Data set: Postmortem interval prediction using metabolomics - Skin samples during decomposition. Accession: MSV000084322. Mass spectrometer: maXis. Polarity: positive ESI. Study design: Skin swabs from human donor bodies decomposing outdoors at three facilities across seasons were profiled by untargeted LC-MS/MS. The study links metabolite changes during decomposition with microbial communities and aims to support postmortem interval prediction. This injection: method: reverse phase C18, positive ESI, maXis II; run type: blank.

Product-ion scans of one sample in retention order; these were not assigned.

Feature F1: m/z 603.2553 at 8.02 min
[233.0739,8]
[243.8572,12]
[259.0904,13]
[261.0624,17]
[261.1156,47]
[261.9370,9]
[289.1321,9]
[293.0985,12]
[322.3031,5]
[337.1075,28]
[365.1389,100]
[366.1339,45]
[367.0503,7]
[367.1413,9]
[543.4243,5]
[563.3773,7]
[566.2031,12]
[581.9330,8]

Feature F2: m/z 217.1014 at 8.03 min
[90.9750,100]

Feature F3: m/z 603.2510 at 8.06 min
[162.9975,3]
[226.0567,4]
[234.0721,3]
[251.1711,4]
[261.1074,25]
[262.1202,3]
[309.1551,4]
[337.1065,7]
[338.1125,3]
[364.1994,3]
[365.0193,4]
[365.0673,6]
[365.1352,100]
[366.0679,4]
[366.1239,15]
[367.1300,4]
[395.0758,3]
[601.4877,3]

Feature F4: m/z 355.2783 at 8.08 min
[95.0058,7]
[97.0113,7]
[99.0623,7]
[131.0885,10]
[149.0978,8]
[241.0997,11]
[246.2382,7]
[251.2622,8]
[313.2961,21]
[314.2933,7]
[331.1989,8]
[331.2838,31]
[331.3099,31]
[332.3014,15]
[333.2867,9]
[353.2605,14]
[353.3362,7]
[355.2818,100]

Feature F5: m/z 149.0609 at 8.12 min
[105.0031,100]

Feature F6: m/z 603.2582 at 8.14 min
[177.1136,7]
[184.8903,13]
[210.1258,6]
[233.0670,8]
[233.0936,14]
[240.2495,6]
[243.0890,6]
[260.1053,11]
[261.1058,39]
[261.9521,7]
[262.1072,11]
[262.1297,7]
[337.1048,54]
[338.1092,10]
[365.0638,17]
[365.1364,100]
[366.1357,37]
[601.5449,9]

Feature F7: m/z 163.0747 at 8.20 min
[105.0209,43]
[105.0368,100]
[106.0145,40]

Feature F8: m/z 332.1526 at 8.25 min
[105.0333,10]
[123.0763,12]
[149.0596,100]
[208.0636,13]
[216.0718,16]
[315.0872,12]

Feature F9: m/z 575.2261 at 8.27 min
[117.0876,5]
[188.9353,4]
[233.0812,11]
[261.0095,5]
[261.1115,57]
[262.1125,5]
[263.1198,4]
[337.0054,7]
[337.1060,81]
[338.0543,8]
[338.1065,17]
[339.1124,4]
[365.1303,100]
[366.1416,31]
[367.1289,9]
[487.2906,4]
[487.3436,5]
[563.4097,6]

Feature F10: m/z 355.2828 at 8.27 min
[97.0295,10]
[147.1009,2]
[161.0352,12]
[168.1118,8]
[222.0466,9]
[289.1396,4]
[297.8495,11]
[309.3130,2]
[313.2554,7]
[331.1751,7]
[331.3011,46]
[332.3051,10]
[333.3195,6]
[349.3143,7]
[353.0268,5]
[353.1707,7]
[353.2854,8]
[355.2800,100]

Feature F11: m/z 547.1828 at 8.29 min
[233.0292,4]
[233.0824,12]
[234.0838,7]
[261.1150,6]
[294.7884,3]
[330.1326,2]
[335.1039,3]
[337.0359,5]
[337.1045,100]
[337.1823,3]
[337.2827,4]
[338.1092,22]
[339.0564,3]
[339.0965,6]
[340.1027,4]
[420.8804,3]
[527.5467,2]

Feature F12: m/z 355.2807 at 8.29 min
[195.1326,19]
[221.9931,17]
[263.0510,11]
[289.0987,15]
[331.1729,23]
[331.2278,11]
[331.3090,63]
[353.0849,11]
[353.1991,16]
[353.2817,21]
[355.2764,100]
